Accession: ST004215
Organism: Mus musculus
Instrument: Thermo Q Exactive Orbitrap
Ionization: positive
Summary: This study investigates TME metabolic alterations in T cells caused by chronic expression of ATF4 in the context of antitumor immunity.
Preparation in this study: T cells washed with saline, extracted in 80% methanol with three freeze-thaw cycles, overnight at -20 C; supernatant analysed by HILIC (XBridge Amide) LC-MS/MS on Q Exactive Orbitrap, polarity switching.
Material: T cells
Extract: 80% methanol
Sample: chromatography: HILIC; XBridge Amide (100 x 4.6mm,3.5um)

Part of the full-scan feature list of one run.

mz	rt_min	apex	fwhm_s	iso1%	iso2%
147.084	8.99	7.6e4	130	-	-
174.149	8.99	6.1e4	17	-	-
158.092	8.99	5.1e4	37	-	-
198.149	8.99	4.6e4	28	-	-
201.173	8.99	4.4e4	15	-	-
142.086	8.99	3.8e4	35	-	-
216.142	8.99	2.9e4	8	-	-
220.064	8.99	2.9e4	10	-	-
204.134	9.02	7.8e4	13	-	-
285.180	9.02	7.5e4	18	-	-
176.118	9.02	3.9e4	15	-	-
190.127	9.02	3.4e4	20	-	-
242.186	9.02	3.2e4	10	-	-
245.149	9.02	2.9e4	35	-	-
186.149	9.04	4.6e5	20	10	-
112.896	9.04	2.2e5	43	-	-
299.196	9.04	1.1e5	18	-	-
285.013	9.04	4.3e4	15	-	-
112.076	9.04	3.0e4	18	-	-
245.233	9.04	2.9e4	7	-	-
133.099	9.07	3.4e5	103	-	-
166.951	9.07	1.2e5	40	-	-
132.097	9.10	7.3e5	23	-	-
60.045	9.10	6.0e5	95	-	-
206.966	9.10	1.2e5	8	-	-
106.082	9.10	8.2e4	8	-	-
222.940	9.10	6.1e4	13	-	-
135.101	9.10	3.9e4	146	-	-
197.092	9.10	3.6e4	57	-	-
190.097	9.10	3.4e4	20	-	-
218.121	9.10	3.4e4	48	-	-
206.048	9.13	5.9e4	12	-	-
190.992	9.13	5.0e4	13	-	-
118.072	9.13	4.2e4	128	-	-
223.201	9.13	4.1e4	18	-	-
257.149	9.13	3.8e4	68	-	-
232.190	9.13	3.5e4	15	-	-
342.180	9.13	3.2e4	40	-	-
153.066	9.13	3.2e4	58	-	-
106.074	9.13	3.1e4	15	-	-
